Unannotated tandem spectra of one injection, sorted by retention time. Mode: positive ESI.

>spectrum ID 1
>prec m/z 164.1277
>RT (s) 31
91.055;62
93.069;65
102.046;58
102.091;93
103.055;1000
118.068;50
119.073;82
120.081;925
121.081;45
164.129;129

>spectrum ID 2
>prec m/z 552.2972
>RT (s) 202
552.297;1000

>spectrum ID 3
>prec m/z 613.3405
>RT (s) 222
303.046;17
613.340;1000

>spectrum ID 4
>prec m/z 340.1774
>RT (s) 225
189.039;262
337.668;394
340.175;1000

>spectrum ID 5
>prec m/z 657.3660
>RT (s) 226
657.367;1000

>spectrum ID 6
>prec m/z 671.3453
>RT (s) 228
613.340;70
614.342;40
671.343;1000

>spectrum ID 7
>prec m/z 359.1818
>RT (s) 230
139.052;177
145.018;204
161.061;92
177.109;87
189.042;256
205.086;98
216.122;96
233.069;258
240.109;184
251.078;102
277.094;264
293.146;116
315.154;138
337.168;196
337.663;151
359.181;1000

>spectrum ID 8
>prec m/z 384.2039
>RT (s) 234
133.089;42
177.113;44
202.107;45
245.067;70
381.689;68
384.203;1000

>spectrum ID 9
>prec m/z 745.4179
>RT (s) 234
745.417;1000

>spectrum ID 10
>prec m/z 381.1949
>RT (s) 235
111.041;197
145.018;118
163.027;131
174.073;202
177.112;147
189.038;190
196.086;318
207.054;162
209.044;158
218.100;135
227.057;219
227.103;135
233.070;257
245.070;270
246.072;142
251.079;159
262.117;194
277.093;249
293.140;133
359.181;179
379.213;135
381.194;1000

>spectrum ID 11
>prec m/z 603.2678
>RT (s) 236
209.049;35
227.060;392
228.064;48
245.069;636
246.072;73
263.080;336
415.163;1000
416.166;236
417.167;54
433.169;46

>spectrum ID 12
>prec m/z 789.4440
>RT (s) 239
789.445;1000

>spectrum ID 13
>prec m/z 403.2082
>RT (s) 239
133.084;396
177.110;152
189.043;169
196.085;206
209.049;141
227.061;168
227.100;128
245.071;142
262.124;297
365.143;181
381.186;139
403.207;1000

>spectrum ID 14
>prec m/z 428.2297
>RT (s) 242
133.084;17
144.078;12
145.019;16
166.089;15
177.120;13
207.054;13
233.069;28
240.107;15
425.226;27
425.722;41
426.219;27
426.719;16
428.230;1000

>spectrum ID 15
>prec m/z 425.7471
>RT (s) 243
133.084;580
144.074;294
161.065;306
166.087;535
174.074;397
177.112;430
183.079;500
189.041;377
196.085;1000
218.103;282
227.095;342
233.070;676
240.109;498
277.098;618
284.134;309
365.152;297
381.199;292
403.207;598
403.711;294
424.192;301

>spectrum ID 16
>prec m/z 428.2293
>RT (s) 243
177.109;81
425.227;39
426.221;107
428.229;1000

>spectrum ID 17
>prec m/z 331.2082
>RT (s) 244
329.194;156
331.209;1000

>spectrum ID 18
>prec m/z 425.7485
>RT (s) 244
133.085;1000
145.015;573
177.114;713
218.095;600
403.213;605

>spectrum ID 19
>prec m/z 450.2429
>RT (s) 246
133.086;17
177.118;27
189.040;15
196.086;14
321.116;13
425.223;14
425.712;13
447.232;69
447.734;50
448.234;18
450.242;1000

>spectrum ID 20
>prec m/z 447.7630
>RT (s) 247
133.087;1000
174.074;392
177.112;554
218.101;369
233.069;703
240.109;377
277.091;354
321.126;303
425.221;406

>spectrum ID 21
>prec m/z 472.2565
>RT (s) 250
133.085;19
144.075;11
166.090;24
177.109;16
189.042;9
233.074;11
240.109;13
447.229;8
447.737;11
469.246;57
469.750;25
470.243;11
470.746;13
472.255;1000

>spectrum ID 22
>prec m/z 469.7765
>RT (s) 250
133.085;1000
139.048;326
144.076;473
166.091;476
177.110;479
233.070;905
259.086;304
262.125;329
277.096;292
447.237;446
453.197;354
468.224;292

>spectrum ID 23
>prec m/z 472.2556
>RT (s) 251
177.104;49
277.095;45
469.251;53
469.752;73
472.254;1000

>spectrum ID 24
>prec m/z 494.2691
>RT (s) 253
133.087;27
144.074;21
166.092;14
177.113;18
196.084;8
233.068;8
240.113;9
251.080;10
375.198;8
437.227;9
469.244;11
491.260;46
491.761;54
492.258;12
492.765;12
494.269;1000

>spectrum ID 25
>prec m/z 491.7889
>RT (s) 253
111.044;450
133.085;1000
144.076;997
166.090;328
174.073;361
177.111;854
189.041;317
196.087;290
210.115;301
218.100;350
233.068;382
240.107;409
243.114;436
251.078;290
262.124;385
277.092;347
435.215;309
447.244;331

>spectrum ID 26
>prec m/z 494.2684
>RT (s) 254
133.086;37
196.087;26
277.098;25
491.256;35
491.760;39
494.268;1000

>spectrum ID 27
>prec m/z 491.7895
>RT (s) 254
133.085;1000
177.109;653

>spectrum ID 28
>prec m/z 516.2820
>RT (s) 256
133.085;10
144.077;16
166.087;10
177.112;13
178.115;7
217.098;8
218.098;11
221.138;17
240.114;7
350.182;9
513.271;51
513.776;43
514.279;20
514.764;10
516.282;1000

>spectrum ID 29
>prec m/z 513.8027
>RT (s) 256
133.086;1000
144.076;779
166.091;241
177.109;538
188.103;221
196.085;239
210.120;363
218.098;270
221.138;367
262.132;451
277.092;348
491.257;460

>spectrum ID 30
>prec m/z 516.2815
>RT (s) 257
133.086;29
144.078;24
166.092;30
177.111;40
188.106;25
513.264;48
513.776;52
516.281;1000

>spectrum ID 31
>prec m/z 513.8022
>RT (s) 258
103.041;629
133.087;1000
144.073;566

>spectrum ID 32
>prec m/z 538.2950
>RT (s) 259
133.086;19
144.073;20
166.089;10
177.112;23
199.090;10
262.129;10
303.145;9
435.220;8
535.291;30
535.791;27
536.289;13
538.295;1000

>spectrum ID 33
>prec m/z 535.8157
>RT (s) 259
133.085;1000
144.077;555
166.089;551
174.076;230
177.111;751
188.102;260
196.085;255
218.100;267
221.144;228
240.111;329
262.126;248
513.278;234
534.263;265

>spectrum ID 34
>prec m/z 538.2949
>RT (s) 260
177.109;64
538.294;1000

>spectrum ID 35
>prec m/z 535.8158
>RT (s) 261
535.284;1000

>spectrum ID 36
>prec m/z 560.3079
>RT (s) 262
133.089;17
144.076;45
166.089;31
177.110;20
188.099;14
557.295;23
557.800;35
560.308;1000

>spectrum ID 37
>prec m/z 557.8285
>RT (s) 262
133.085;1000
144.073;729
166.092;805
177.114;505
178.115;800
221.137;986
535.285;591

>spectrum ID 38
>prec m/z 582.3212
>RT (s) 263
133.085;30
144.077;35
166.089;13
177.112;29
579.316;44
579.808;31
580.314;16
582.321;1000

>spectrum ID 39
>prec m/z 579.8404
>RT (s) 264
133.085;900
144.077;760
166.091;397
177.112;1000
188.102;457
221.138;427

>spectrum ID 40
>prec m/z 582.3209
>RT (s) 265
133.087;51
177.109;34
188.099;26
579.319;25
582.320;1000

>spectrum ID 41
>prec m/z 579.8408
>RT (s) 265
133.087;558
144.077;1000
166.091;852
177.109;646

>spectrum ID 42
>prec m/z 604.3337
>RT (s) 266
133.085;47
144.078;30
166.088;34
177.111;26
210.113;14
601.323;16
601.822;21
604.332;1000

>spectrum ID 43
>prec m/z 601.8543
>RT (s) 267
133.085;810
144.076;566
177.110;1000
221.136;628
600.306;562

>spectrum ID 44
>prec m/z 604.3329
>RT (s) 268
102.066;47
133.085;103
144.077;62
604.333;1000

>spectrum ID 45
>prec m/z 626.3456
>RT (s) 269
133.087;37
144.075;27
166.089;39
177.114;28
623.334;44
623.839;24
624.339;19
626.347;1000

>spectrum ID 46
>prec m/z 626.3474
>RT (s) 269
133.089;30
144.077;21
166.093;32
177.111;21
624.347;27
626.346;1000

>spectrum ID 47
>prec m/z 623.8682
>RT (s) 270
133.084;1000
144.076;496
166.089;457
177.112;439
221.139;546

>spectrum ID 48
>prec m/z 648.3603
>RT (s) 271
133.084;35
166.089;25
177.112;28
645.349;27
645.846;41
646.359;22
648.360;1000

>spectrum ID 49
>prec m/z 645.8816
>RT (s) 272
133.084;646
144.076;502
166.089;507
177.111;1000
644.325;480

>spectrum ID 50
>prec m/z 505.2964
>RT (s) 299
504.245;38
505.297;1000

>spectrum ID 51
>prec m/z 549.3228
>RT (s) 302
549.321;1000

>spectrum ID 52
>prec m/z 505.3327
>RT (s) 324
505.271;41
505.333;1000

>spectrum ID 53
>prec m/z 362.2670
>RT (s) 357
95.084;62
126.051;103
183.174;89
240.231;1000
241.234;44
252.166;34
262.213;317
274.169;40
280.191;36
292.192;57
296.186;47
307.271;650
314.202;38
353.238;55
355.263;50

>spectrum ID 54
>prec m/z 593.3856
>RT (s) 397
591.404;60
593.385;1000

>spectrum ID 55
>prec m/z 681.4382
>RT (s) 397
679.458;103
681.439;1000

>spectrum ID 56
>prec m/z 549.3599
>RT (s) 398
547.343;44
547.381;72
549.358;1000

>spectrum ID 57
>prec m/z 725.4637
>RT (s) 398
437.193;83
438.194;35
725.462;1000

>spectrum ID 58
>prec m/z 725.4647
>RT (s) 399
437.192;1000
438.196;226
439.201;76
725.461;174

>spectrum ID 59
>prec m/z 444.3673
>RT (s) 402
95.085;47
99.044;139
105.070;64
109.102;163
113.963;61
115.963;125
133.103;66
137.131;73
147.113;98
149.132;52
161.132;86
179.181;48
245.224;63
263.236;98
264.235;49
307.263;1000
308.265;334
309.270;65
323.262;65
325.274;201
400.157;66
444.366;460

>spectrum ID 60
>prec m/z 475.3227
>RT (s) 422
351.129;96
352.129;27
369.138;102
370.141;20
387.149;97
405.162;152
406.166;43
407.169;19
423.170;45
428.181;15
473.347;18
475.323;1000

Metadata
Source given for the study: Homo sapiens
Mass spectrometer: maXis
Preparation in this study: Dust extracts analysed by reversed-phase LC on a Bruker maXis QTOF, positive mode data-dependent MS/MS, m/z 50-2000, 16 min gradient.
Health: no asthma
Material: child mattress dust
Title: Mattress Dust
Keywords: asthma
MassIVE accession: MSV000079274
